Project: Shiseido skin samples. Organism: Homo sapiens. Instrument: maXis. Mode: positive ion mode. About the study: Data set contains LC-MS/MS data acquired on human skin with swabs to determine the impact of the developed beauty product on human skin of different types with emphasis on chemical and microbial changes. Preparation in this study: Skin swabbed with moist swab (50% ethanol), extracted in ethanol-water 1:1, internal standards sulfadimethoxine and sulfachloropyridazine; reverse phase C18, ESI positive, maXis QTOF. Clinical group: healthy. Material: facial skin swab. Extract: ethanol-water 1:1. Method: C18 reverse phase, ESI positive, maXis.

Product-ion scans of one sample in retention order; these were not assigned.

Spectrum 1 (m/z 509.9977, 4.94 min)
498.4905 ... 1000 / 507.4938 ... 882 / 451.5003 ... 468 / 498.9945 ... 393 / 507.9932 ... 344 / 423.2128 ... 249 / 508.2367 ... 249 / 481.5122 ... 238 / 449.9370 ... 224 / 396.1677 ... 205 / 480.4774 ... 202 / 503.2413 ... 202 / 167.1205 ... 198 / 191.1256 ... 198 / 397.1437 ... 198 / 177.1061 ... 195 / 312.8219 ... 195 / 95.0107 ... 188 / 131.0676 ... 188 / 280.0894 ... 181 / 416.8367 ... 177 / 424.8342 ... 174 / 496.9645 ... 172 / 463.2921 ... 162 / 471.2712 ... 162 / 347.2042 ... 160 / 468.2079 ... 160 / 475.3134 ... 160 / 369.8250 ... 158 / 336.8671 ... 155 / 410.8069 ... 155 / 132.0667 ... 153 / 402.1892 ... 153 / 465.3217 ... 153 / 147.1003 ... 151 / 452.4944 ... 151

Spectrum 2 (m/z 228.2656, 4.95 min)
228.2675 ... 1000 / 212.2322 ... 11 / 150.0557 ... 6

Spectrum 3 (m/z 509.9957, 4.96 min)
507.4938 ... 1000 / 498.4950 ... 240 / 185.8994 ... 156 / 508.2607 ... 155 / 451.4984 ... 138 / 416.8516 ... 131 / 462.8997 ... 128 / 316.9891 ... 111 / 177.1199 ... 109 / 498.9834 ... 109 / 293.1954 ... 103 / 250.9115 ... 98 / 322.9279 ... 98 / 330.2344 ... 97 / 393.8513 ... 97 / 133.0629 ... 96 / 240.1080 ... 96 / 461.3351 ... 95 / 133.0834 ... 90 / 486.7953 ... 90 / 502.4871 ... 88 / 414.3107 ... 87 / 503.3016 ... 86 / 507.9984 ... 83 / 411.2613 ... 82 / 451.9420 ... 81 / 275.2501 ... 77 / 503.7397 ... 77 / 261.1810 ... 76 / 459.3067 ... 74 / 498.7319 ... 69 / 507.3285 ... 69 / 506.4921 ... 67 / 163.9483 ... 66 / 320.9150 ... 66 / 436.7817 ... 60

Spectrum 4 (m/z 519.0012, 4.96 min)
507.4955 ... 1000 / 516.5074 ... 596 / 498.4889 ... 502 / 462.1210 ... 483 / 239.1393 ... 461 / 303.1916 ... 431 / 400.3359 ... 431 / 417.8317 ... 416 / 498.9896 ... 412 / 172.1093 ... 408 / 216.0632 ... 405 / 232.9139 ... 389 / 277.0721 ... 386 / 429.8773 ... 386 / 189.0442 ... 382 / 454.9313 ... 378 / 451.9550 ... 375 / 179.1033 ... 356 / 377.2452 ... 348 / 177.1230 ... 344 / 437.2419 ... 333 / 319.9366 ... 315 / 327.1976 ... 315 / 517.3175 ... 311 / 173.0941 ... 300 / 414.9608 ... 300 / 480.9903 ... 300 / 373.2224 ... 296 / 175.9853 ... 285 / 435.8432 ... 285 / 468.7744 ... 285 / 247.9334 ... 281 / 245.1331 ... 277 / 249.0658 ... 277 / 348.9828 ... 277 / 404.4764 ... 277

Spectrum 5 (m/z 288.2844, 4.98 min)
270.2790 ... 1000 / 233.8941 ... 821 / 194.9108 ... 587 / 266.9543 ... 548 / 83.0220 ... 503 / 90.9748 ... 447 / 271.2751 ... 374 / 251.9052 ... 352 / 283.0645 ... 346 / 226.2176 ... 307 / 220.8496 ... 140

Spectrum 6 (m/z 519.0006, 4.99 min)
507.4961 ... 1000 / 498.4941 ... 209 / 489.2149 ... 198 / 509.1754 ... 152 / 297.6920 ... 150 / 292.8540 ... 148 / 494.2112 ... 144 / 147.1006 ... 138 / 133.0626 ... 134 / 143.1075 ... 131 / 350.9060 ... 131 / 393.2231 ... 126 / 342.9307 ... 115 / 507.9882 ... 108 / 263.1587 ... 106 / 501.3254 ... 106 / 385.0202 ... 101 / 511.0095 ... 97 / 248.9130 ... 92 / 438.8171 ... 90 / 268.9384 ... 89 / 517.0093 ... 87 / 492.2823 ... 82 / 497.9619 ... 82 / 498.9999 ... 74 / 175.1467 ... 73 / 431.7592 ... 71 / 204.0144 ... 69 / 321.1319 ... 68 / 286.1837 ... 65 / 163.0188 ... 59 / 483.2808 ... 59 / 320.9130 ... 57

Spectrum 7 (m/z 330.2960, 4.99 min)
294.2785 ... 1000 / 312.2905 ... 471 / 330.2959 ... 358 / 264.2623 ... 197 / 241.8442 ... 169 / 301.1324 ... 143 / 287.1497 ... 126 / 321.8842 ... 124 / 295.2825 ... 110 / 177.0098 ... 109 / 276.2679 ... 105 / 293.2708 ... 105 / 91.0543 ... 104 / 279.2255 ... 104 / 313.2878 ... 99 / 240.9234 ... 88 / 237.1138 ... 84 / 311.2216 ... 84 / 271.1160 ... 81 / 241.0213 ... 71 / 314.8935 ... 68

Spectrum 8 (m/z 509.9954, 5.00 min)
507.5056 ... 1000 / 103.0734 ... 535 / 89.0583 ... 383 / 235.1544 ... 344 / 133.0899 ... 328 / 498.4857 ... 243 / 498.9961 ... 224 / 215.1296 ... 207 / 158.0916 ... 192 / 178.1135 ... 192 / 453.9783 ... 191 / 249.1668 ... 186 / 395.4802 ... 186 / 451.9651 ... 186 / 491.2806 ... 181 / 461.2696 ... 172 / 310.1926 ... 164 / 387.8501 ... 164 / 432.9246 ... 162 / 459.7395 ... 161 / 104.0761 ... 158 / 246.1470 ... 156 / 381.1531 ... 156 / 426.1475 ... 156 / 148.1070 ... 155 / 163.1209 ... 155 / 255.8682 ... 155 / 254.9813 ... 151 / 277.1598 ... 148 / 393.2200 ... 147 / 425.1653 ... 147 / 467.7585 ... 147 / 507.7982 ... 147 / 366.8369 ... 145 / 368.2111 ... 145

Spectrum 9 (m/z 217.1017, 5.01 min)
217.1025 ... 1000 / 200.0249 ... 86 / 192.9646 ... 59 / 157.0423 ... 58

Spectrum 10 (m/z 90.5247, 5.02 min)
88.0254 ... 1000

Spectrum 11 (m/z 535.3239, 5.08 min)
535.3259 ... 1000 / 117.0926 ... 325 / 103.0747 ... 243 / 133.0864 ... 233 / 533.3370 ... 215 / 89.0612 ... 173 / 532.3097 ... 122 / 177.1142 ... 117 / 147.1004 ... 71 / 532.8425 ... 68 / 253.1646 ... 68 / 191.1316 ... 63 / 149.1073 ... 61 / 171.1369 ... 60 / 175.1211 ... 60 / 391.2587 ... 57 / 342.2027 ... 56 / 272.9031 ... 53 / 419.2620 ... 49 / 445.9711 ... 49 / 176.1045 ... 49 / 193.7730 ... 49 / 267.1606 ... 48 / 238.1403 ... 47 / 319.8253 ... 47 / 413.2729 ... 46 / 438.9551 ... 46 / 412.8440 ... 44 / 449.2268 ... 44 / 343.2128 ... 44 / 177.0497 ... 43 / 285.1732 ... 43 / 423.2856 ... 42 / 134.0928 ... 42 / 221.1417 ... 41 / 430.3410 ... 40

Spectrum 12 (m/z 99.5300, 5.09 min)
88.0217 ... 1000 / 79.0150 ... 838 / 97.0310 ... 692 / 91.0856 ... 377

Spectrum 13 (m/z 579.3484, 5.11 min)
579.3529 ... 1000 / 103.0751 ... 203 / 576.8693 ... 179 / 577.3409 ... 154 / 263.1975 ... 96 / 576.9882 ... 84 / 552.7608 ... 78 / 171.1348 ... 76 / 576.3511 ... 66 / 290.8505 ... 63 / 513.9401 ... 62 / 478.2973 ... 58 / 253.1566 ... 57 / 133.0835 ... 55 / 311.6874 ... 55 / 377.1556 ... 55 / 574.0812 ... 55 / 386.0401 ... 54 / 371.2242 ... 53 / 422.8997 ... 51 / 436.3750 ... 51 / 255.1558 ... 50 / 532.3651 ... 50 / 496.4495 ... 49 / 333.8495 ... 48 / 370.8626 ... 48 / 435.2545 ... 48 / 233.1739 ... 48 / 353.0849 ... 48 / 392.8221 ... 48 / 222.1451 ... 46 / 312.3797 ... 46 / 548.7495 ... 44 / 184.1174 ... 44 / 205.9554 ... 44 / 520.8149 ... 44

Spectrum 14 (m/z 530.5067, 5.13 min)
507.4920 ... 1000 / 337.0988 ... 911 / 386.9725 ... 720 / 172.1095 ... 701 / 396.8624 ... 694 / 196.1692 ... 663 / 117.0900 ... 624 / 519.9985 ... 618 / 448.1117 ... 580 / 464.8031 ... 580 / 373.8057 ... 573 / 339.9076 ... 561 / 359.3260 ... 554 / 371.2026 ... 554 / 486.8013 ... 554 / 179.0792 ... 548 / 481.9946 ... 522 / 99.0806 ... 516 / 420.1772 ... 516 / 508.0072 ... 490 / 372.9129 ... 484 / 515.1903 ... 478 / 488.2869 ... 471 / 415.2489 ... 465 / 451.2354 ... 465 / 252.1744 ... 458 / 189.1081 ... 452 / 516.5015 ... 452 / 355.0912 ... 446 / 317.1290 ... 439 / 131.1064 ... 433 / 472.7857 ... 433 / 361.1640 ... 427 / 519.8252 ... 427 / 161.1314 ... 414 / 177.0849 ... 414

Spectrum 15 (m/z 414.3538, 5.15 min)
414.3578 ... 1000 / 119.0863 ... 458 / 307.2603 ... 392 / 119.1030 ... 128 / 299.1715 ... 89 / 382.8846 ... 88 / 231.0918 ... 86 / 412.2260 ... 83 / 148.9947 ... 81 / 291.3415 ... 75 / 125.0928 ... 74 / 375.8677 ... 73 / 234.9398 ... 72 / 311.6785 ... 69 / 304.2784 ... 68 / 350.8419 ... 66 / 325.2701 ... 64 / 333.1808 ... 63 / 308.9036 ... 62 / 411.9517 ... 58 / 412.3500 ... 58 / 173.0892 ... 57 / 265.2531 ... 57 / 277.2257 ... 57 / 204.1798 ... 56 / 269.1436 ... 55 / 283.0787 ... 55 / 355.1320 ... 55 / 358.3593 ... 53 / 157.0100 ... 50 / 263.2308 ... 47 / 370.3120 ... 47 / 395.2001 ... 44 / 387.8745 ... 43 / 350.8747 ... 37

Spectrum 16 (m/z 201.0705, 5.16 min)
201.0713 ... 1000 / 178.9429 ... 231 / 180.0174 ... 198 / 176.9652 ... 155 / 193.9524 ... 87 / 181.9764 ... 27

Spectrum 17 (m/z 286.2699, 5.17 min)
268.2592 ... 1000 / 286.2723 ... 280 / 269.2696 ... 206 / 202.9022 ... 126 / 239.9318 ... 114 / 264.9063 ... 110 / 135.1142 ... 108 / 267.9235 ... 100 / 99.9769 ... 94 / 268.2960 ... 88 / 250.2581 ... 87 / 248.8776 ... 84 / 266.9450 ... 70 / 269.2149 ... 67 / 238.2464 ... 52

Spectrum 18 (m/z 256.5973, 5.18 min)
254.0983 ... 1000 / 236.0844 ... 990 / 227.0803 ... 816 / 169.0492 ... 724 / 245.0919 ... 645 / 178.0537 ... 463 / 239.1457 ... 450 / 246.0904 ... 437 / 160.0483 ... 430 / 135.0771 ... 427 / 133.0765 ... 345 / 110.9781 ... 322 / 128.9875 ... 310 / 177.0019 ... 274 / 191.0341 ... 258 / 175.0549 ... 256 / 107.0935 ... 238 / 228.1004 ... 220 / 247.0578 ... 220 / 136.0842 ... 212 / 140.9878 ... 212 / 244.9546 ... 202 / 177.1075 ... 194 / 196.9749 ... 171 / 247.9415 ... 92 / 238.2688 ... 61 / 237.9896 ... 56

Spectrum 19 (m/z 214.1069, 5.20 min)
204.0165 ... 1000 / 158.0133 ... 839 / 176.0188 ... 782 / 167.9962 ... 581 / 185.9990 ... 384 / 109.0987 ... 379 / 140.0011 ... 363 / 160.0484 ... 299 / 130.0548 ... 268 / 183.1741 ... 239 / 206.0146 ... 213 / 212.1657 ... 199 / 112.0093 ... 163 / 205.0144 ... 152 / 187.0130 ... 149 / 190.9683 ... 97 / 212.0792 ... 55 / 203.0968 ... 47

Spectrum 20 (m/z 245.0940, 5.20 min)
245.0979 ... 1000 / 223.0303 ... 231 / 222.0323 ... 225 / 203.1053 ... 218 / 183.1755 ... 161 / 169.0010 ... 158 / 204.0134 ... 137 / 184.1766 ... 110 / 176.0203 ... 92 / 186.0074 ... 92 / 193.9995 ... 92 / 204.0593 ... 40 / 211.8876 ... 40 / 197.8846 ... 19

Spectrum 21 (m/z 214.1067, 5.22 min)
183.1715 ... 1000 / 139.9961 ... 808 / 176.0204 ... 634 / 96.0866 ... 417 / 167.9943 ... 359 / 182.1906 ... 355 / 180.0202 ... 315 / 152.9849 ... 308 / 186.0123 ... 304 / 212.1094 ... 272 / 204.0203 ... 214 / 158.0181 ... 188 / 173.9865 ... 167 / 194.0345 ... 94

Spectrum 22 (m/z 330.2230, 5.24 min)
148.0589 ... 1000 / 130.0498 ... 699 / 330.2239 ... 358 / 183.1769 ... 90 / 102.0533 ... 89 / 294.9124 ... 88 / 273.8880 ... 57 / 148.0898 ... 57 / 147.0755 ... 55 / 151.0275 ... 55 / 281.9293 ... 54 / 328.3527 ... 52 / 282.8838 ... 50 / 312.2224 ... 45 / 314.0987 ... 43 / 132.0555 ... 42 / 267.9549 ... 41

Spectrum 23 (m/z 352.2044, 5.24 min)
352.2040 ... 1000 / 101.0229 ... 243 / 198.9552 ... 241 / 281.8917 ... 234 / 222.1049 ... 228 / 349.9855 ... 224 / 281.0452 ... 172 / 170.0419 ... 166 / 332.8922 ... 166 / 219.8847 ... 163 / 306.8657 ... 163 / 277.0961 ... 146 / 252.0900 ... 125 / 305.1272 ... 112 / 220.9291 ... 105 / 272.8793 ... 56

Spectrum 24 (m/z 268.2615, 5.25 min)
268.2652 ... 1000 / 245.9713 ... 389 / 230.9231 ... 380 / 133.9714 ... 309 / 251.9099 ... 306 / 155.1472 ... 290 / 222.9478 ... 281 / 168.8849 ... 275 / 252.1874 ... 238 / 214.9135 ... 201 / 259.1221 ... 194 / 252.9624 ... 173 / 223.0531 ... 68 / 228.1335 ... 59

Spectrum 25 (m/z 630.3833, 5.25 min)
630.3845 ... 1000 / 627.8932 ... 102 / 628.4125 ... 74 / 103.0745 ... 70 / 147.1027 ... 50 / 235.1538 ... 41 / 161.1185 ... 40 / 627.3740 ... 38 / 266.1726 ... 28 / 329.1928 ... 27 / 347.2083 ... 26 / 612.8212 ... 26 / 191.1211 ... 25 / 117.0888 ... 25 / 237.1680 ... 25 / 279.1834 ... 23 / 340.0101 ... 23 / 209.1204 ... 23 / 231.1203 ... 21 / 173.0951 ... 21 / 221.1551 ... 21 / 274.1718 ... 21 / 263.1720 ... 21 / 271.1500 ... 21 / 309.9286 ... 20 / 341.1954 ... 20 / 596.3248 ... 20 / 628.3400 ... 20 / 393.1722 ... 20 / 463.2422 ... 20 / 89.0592 ... 20 / 179.1267 ... 19 / 205.1399 ... 19 / 101.0578 ... 19 / 203.0582 ... 19

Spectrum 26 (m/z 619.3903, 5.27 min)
161.1163 ... 1000 / 177.1092 ... 919 / 103.0738 ... 794 / 117.0903 ... 619 / 147.1022 ... 555 / 617.3433 ... 438 / 133.0878 ... 384 / 175.1305 ... 350 / 235.1523 ... 335 / 449.3662 ... 311 / 571.4380 ... 296 / 586.3654 ... 284 / 428.8387 ... 279 / 585.0662 ... 276 / 429.8303 ... 257 / 521.3511 ... 257 / 189.1124 ... 254 / 215.1247 ... 254 / 362.9231 ... 252 / 602.9813 ... 249 / 189.0395 ... 247 / 413.7179 ... 245 / 551.4361 ... 242 / 427.2918 ... 240 / 224.1562 ... 235 / 231.1539 ... 235 / 595.3510 ... 235 / 619.3988 ... 230 / 433.2318 ... 225 / 267.1651 ... 220 / 407.2279 ... 218 / 333.2075 ... 205 / 93.0709 ... 203 / 131.0649 ... 203 / 158.0948 ... 203 / 449.2009 ... 198

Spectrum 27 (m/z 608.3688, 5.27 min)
608.3726 ... 1000 / 606.3976 ... 158 / 117.0916 ... 109 / 605.8970 ... 96 / 147.0990 ... 84 / 177.1139 ... 82 / 133.0863 ... 61 / 131.0713 ... 52 / 103.0771 ... 46 / 605.3688 ... 42 / 329.1617 ... 41 / 131.1081 ... 39 / 201.1806 ... 39 / 275.1682 ... 35 / 153.1313 ... 34 / 197.0950 ... 34 / 606.8602 ... 32 / 233.0628 ... 30 / 381.1825 ... 30 / 233.1366 ... 28 / 234.0666 ... 28 / 277.2177 ... 28 / 161.1121 ... 28 / 345.1641 ... 27 / 256.1535 ... 26 / 401.1671 ... 26 / 471.2130 ... 26 / 506.2904 ... 26 / 251.1196 ... 25 / 537.3231 ... 25 / 205.1410 ... 25 / 432.1758 ... 25 / 249.1718 ... 24 / 459.3191 ... 23 / 583.1830 ... 23 / 427.0409 ... 23

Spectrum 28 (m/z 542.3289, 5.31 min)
542.3340 ... 1000 / 103.0737 ... 127 / 117.0869 ... 73 / 539.3219 ... 68 / 147.0996 ... 63 / 325.1884 ... 60 / 259.1443 ... 59 / 151.0778 ... 56 / 395.4844 ... 51 / 523.3126 ... 49 / 89.0585 ... 49 / 89.0967 ... 48 / 507.5034 ... 47 / 253.1490 ... 46 / 294.6958 ... 46 / 408.8171 ... 45 / 407.1028 ... 45 / 506.3065 ... 44 / 101.0888 ... 43 / 199.0910 ... 43 / 229.9254 ... 42 / 231.1404 ... 42 / 479.5816 ... 42 / 539.9564 ... 41 / 136.0820 ... 41 / 310.2722 ... 40 / 137.0936 ... 40 / 287.1116 ... 40 / 419.2374 ... 40 / 514.8940 ... 40 / 209.1393 ... 39 / 201.1277 ... 38 / 216.1350 ... 38 / 374.7729 ... 37 / 475.2618 ... 37 / 291.1534 ... 36

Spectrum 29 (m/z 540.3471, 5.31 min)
117.0924 ... 1000 / 103.0759 ... 798 / 147.0997 ... 535 / 507.4970 ... 489 / 177.1159 ... 346 / 101.0625 ... 333 / 205.1421 ... 324 / 511.3889 ... 296 / 133.0848 ... 289 / 209.1333 ... 283 / 271.7037 ... 278 / 499.7853 ... 248 / 520.4426 ... 241 / 373.3158 ... 239 / 223.1407 ... 233 / 303.1130 ... 233 / 201.1507 ... 217 / 311.1993 ... 215 / 162.1213 ... 211 / 221.1653 ... 211 / 537.2917 ... 209 / 444.5023 ... 207 / 521.3444 ... 207 / 143.0894 ... 204 / 505.2793 ... 202 / 428.8452 ... 198 / 178.1167 ... 191 / 392.1657 ... 189 / 219.1626 ... 185 / 370.7936 ... 180 / 433.2394 ... 180 / 132.1130 ... 178 / 385.2430 ... 178 / 538.2759 ... 178 / 161.1103 ... 176 / 129.0936 ... 174

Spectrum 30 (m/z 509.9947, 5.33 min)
507.4995 ... 1000 / 89.0577 ... 625 / 103.0752 ... 401 / 498.5039 ... 394 / 310.2299 ... 345 / 480.9960 ... 338 / 133.0876 ... 329 / 358.9500 ... 321 / 229.1223 ... 319 / 219.1617 ... 295 / 131.0859 ... 287 / 131.1031 ... 285 / 229.9194 ... 285 / 500.0068 ... 285 / 147.0978 ... 283 / 507.9883 ... 280 / 154.1109 ... 275 / 261.1314 ... 275 / 342.9197 ... 275 / 102.0696 ... 261 / 146.0916 ... 256 / 498.5481 ... 254 / 214.0905 ... 244 / 348.9851 ... 244 / 209.1254 ... 225 / 484.1543 ... 225 / 161.1166 ... 222 / 472.3206 ... 217 / 83.0492 ... 213 / 321.9350 ... 213 / 491.4883 ... 210 / 476.7939 ... 203 / 460.2333 ... 200 / 508.0140 ... 200 / 499.4923 ... 191 / 239.1525 ... 186

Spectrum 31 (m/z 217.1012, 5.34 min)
217.1051 ... 1000 / 195.0479 ... 186 / 199.9597 ... 92

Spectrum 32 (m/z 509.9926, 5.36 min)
133.0848 ... 1000 / 507.4983 ... 779 / 89.0608 ... 710 / 117.0906 ... 654 / 507.9939 ... 489 / 103.0727 ... 472 / 177.1096 ... 387 / 147.1012 ... 316 / 305.1923 ... 268 / 498.5076 ... 247 / 195.0938 ... 234 / 368.3693 ... 232 / 236.1489 ... 229 / 452.4850 ... 225 / 439.8314 ... 221 / 507.0559 ... 221 / 470.3293 ... 216 / 369.2432 ... 214 / 293.0610 ... 212 / 456.7595 ... 208 / 205.1451 ... 195 / 173.1172 ... 193 / 361.3830 ... 186 / 458.8005 ... 182 / 214.1171 ... 180 / 85.0686 ... 177 / 246.9195 ... 173 / 277.1377 ... 173 / 377.8928 ... 173 / 410.8353 ... 173 / 221.1290 ... 171 / 109.0685 ... 169 / 155.1043 ... 169 / 271.1445 ... 169 / 191.1371 ... 167 / 399.2731 ... 167

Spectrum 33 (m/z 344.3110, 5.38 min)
308.2939 ... 1000 / 326.2990 ... 276 / 309.2971 ... 272 / 268.2807 ... 182 / 296.2907 ... 159 / 326.9237 ... 132 / 133.0884 ... 130 / 123.1083 ... 121 / 297.8992 ... 120 / 312.1094 ... 108 / 289.8936 ... 101 / 321.1394 ... 101 / 288.2645 ... 98 / 287.0341 ... 96 / 272.8927 ... 93 / 279.2857 ... 90 / 225.2165 ... 89 / 278.3093 ... 89 / 269.2836 ... 85 / 250.0287 ... 83 / 169.1605 ... 78 / 327.1958 ... 77 / 251.0783 ... 73 / 270.2650 ... 73 / 299.2814 ... 71 / 269.2583 ... 70 / 96.0870 ... 66 / 257.0865 ... 65 / 292.7755 ... 63 / 308.8871 ... 50 / 298.9844 ... 43

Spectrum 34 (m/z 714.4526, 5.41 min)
103.0743 ... 1000 / 161.1171 ... 599 / 147.1003 ... 518 / 117.0906 ... 514 / 191.1281 ... 356 / 712.9005 ... 316 / 133.0819 ... 281 / 205.1436 ... 262 / 712.4089 ... 260 / 129.0864 ... 247 / 87.0795 ... 245 / 620.5782 ... 232 / 90.0615 ... 224 / 371.2393 ... 222 / 577.3885 ... 218 / 681.1085 ... 211 / 323.2023 ... 198 / 449.2776 ... 198 / 510.7768 ... 196 / 308.2000 ... 194 / 423.4526 ... 190 / 516.2845 ... 188 / 595.3488 ... 188 / 213.1073 ... 186 / 265.1661 ... 186 / 222.1441 ... 183 / 371.2748 ... 183 / 434.2632 ... 183 / 506.7810 ... 183 / 669.4081 ... 183 / 711.9203 ... 183 / 372.7899 ... 181 / 427.2922 ... 181 / 387.2420 ... 179 / 638.1051 ... 179 / 165.0979 ... 177

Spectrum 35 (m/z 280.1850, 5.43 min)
280.1824 ... 1000 / 212.9270 ... 232 / 270.9095 ... 165 / 189.0399 ... 161 / 225.0456 ... 117 / 223.9288 ... 54 / 264.2560 ... 50

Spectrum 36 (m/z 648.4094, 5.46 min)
147.0997 ... 1000 / 129.0912 ... 798 / 131.1044 ... 788 / 177.1136 ... 681 / 219.1575 ... 579 / 101.0590 ... 571 / 175.1341 ... 509 / 161.1121 ... 439 / 162.1187 ... 421 / 289.6859 ... 414 / 313.3351 ... 396 / 171.0944 ... 388 / 205.1430 ... 385 / 614.3994 ... 381 / 253.1465 ... 377 / 351.0640 ... 377 / 579.5433 ... 377 / 645.4200 ... 374 / 378.2082 ... 363 / 602.3755 ... 341 / 357.2285 ... 337 / 628.8851 ... 337 / 610.1820 ... 333 / 192.1393 ... 330 / 257.1317 ... 330 / 191.1334 ... 322 / 238.1552 ... 322 / 391.2241 ... 322 / 88.1108 ... 319 / 133.0843 ... 319 / 423.2528 ... 319 / 477.7093 ... 319 / 135.1003 ... 315 / 279.0449 ... 311 / 369.2369 ... 308 / 279.1895 ... 304

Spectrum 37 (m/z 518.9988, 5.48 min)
507.4952 ... 1000 / 498.5011 ... 810 / 103.0842 ... 515 / 197.1317 ... 417 / 509.2956 ... 406 / 373.3487 ... 354 / 444.8271 ... 344 / 320.9160 ... 331 / 234.0547 ... 321 / 482.9799 ... 321 / 161.1182 ... 308 / 519.0038 ... 308 / 158.9033 ... 289 / 445.8732 ... 285 / 145.0889 ... 275 / 291.1494 ... 275 / 287.0115 ... 269 / 516.5026 ... 269 / 133.0869 ... 266 / 509.5364 ... 266 / 377.8824 ... 256 / 473.2022 ... 256 / 508.4946 ... 252 / 159.1334 ... 243 / 245.0594 ... 243 / 177.1157 ... 239 / 233.0644 ... 229 / 275.1562 ... 229 / 329.1538 ... 220 / 395.4874 ... 216 / 355.2848 ... 213 / 503.3398 ... 203 / 411.9341 ... 200 / 474.9323 ... 200 / 508.0018 ... 200 / 388.8826 ... 197

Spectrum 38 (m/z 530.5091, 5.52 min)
527.8278 ... 1000 / 103.0742 ... 899 / 133.0857 ... 760 / 147.1016 ... 581 / 117.0896 ... 532 / 507.4933 ... 517 / 527.3282 ... 507 / 191.1251 ... 471 / 519.5212 ... 370 / 528.8438 ... 311 / 419.8340 ... 306 / 238.1447 ... 277 / 404.8412 ... 277 / 527.2438 ... 267 / 410.9887 ... 255 / 501.6082 ... 255 / 193.1514 ... 252 / 395.4807 ... 250 / 229.1491 ... 240 / 177.1147 ... 238 / 245.1432 ... 238 / 489.4781 ... 238 / 487.1051 ... 235 / 201.1064 ... 233 / 475.8059 ... 225 / 528.3367 ... 225 / 492.3031 ... 216 / 237.0483 ... 211 / 377.2099 ... 211 / 442.7578 ... 203 / 208.1379 ... 201 / 282.2315 ... 201 / 508.4942 ... 201 / 509.2935 ... 201 / 528.9672 ... 196 / 252.1781 ... 191

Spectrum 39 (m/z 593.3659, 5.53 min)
593.3692 ... 1000 / 161.1190 ... 411 / 117.0935 ... 325 / 89.0587 ... 272 / 417.1258 ... 215 / 590.8799 ... 191 / 567.3477 ... 189 / 551.3260 ... 179 / 405.2521 ... 177 / 103.0734 ... 159 / 201.1277 ... 157 / 380.0741 ... 157 / 590.6874 ... 153 / 465.3037 ... 151 / 378.8808 ... 148 / 113.0593 ... 147 / 391.2599 ... 144 / 590.3534 ... 137 / 504.0249 ... 130 / 474.8038 ... 128 / 344.0631 ... 127 / 125.0605 ... 121 / 135.0882 ... 121 / 277.2098 ... 121 / 447.2644 ... 121 / 217.1640 ... 119 / 311.1947 ... 111 / 524.3609 ... 111 / 591.8619 ... 111 / 332.9386 ... 110 / 213.1089 ... 108 / 284.1778 ... 107 / 549.3683 ... 104 / 558.2769 ... 104 / 224.1163 ... 102 / 205.1323 ... 101

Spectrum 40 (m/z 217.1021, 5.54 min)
217.1051 ... 1000 / 174.9682 ... 128 / 99.0034 ... 82 / 156.9302 ... 80 / 176.9804 ... 76 / 169.0228 ... 69 / 167.0336 ... 67 / 179.0001 ... 65 / 200.1334 ... 48
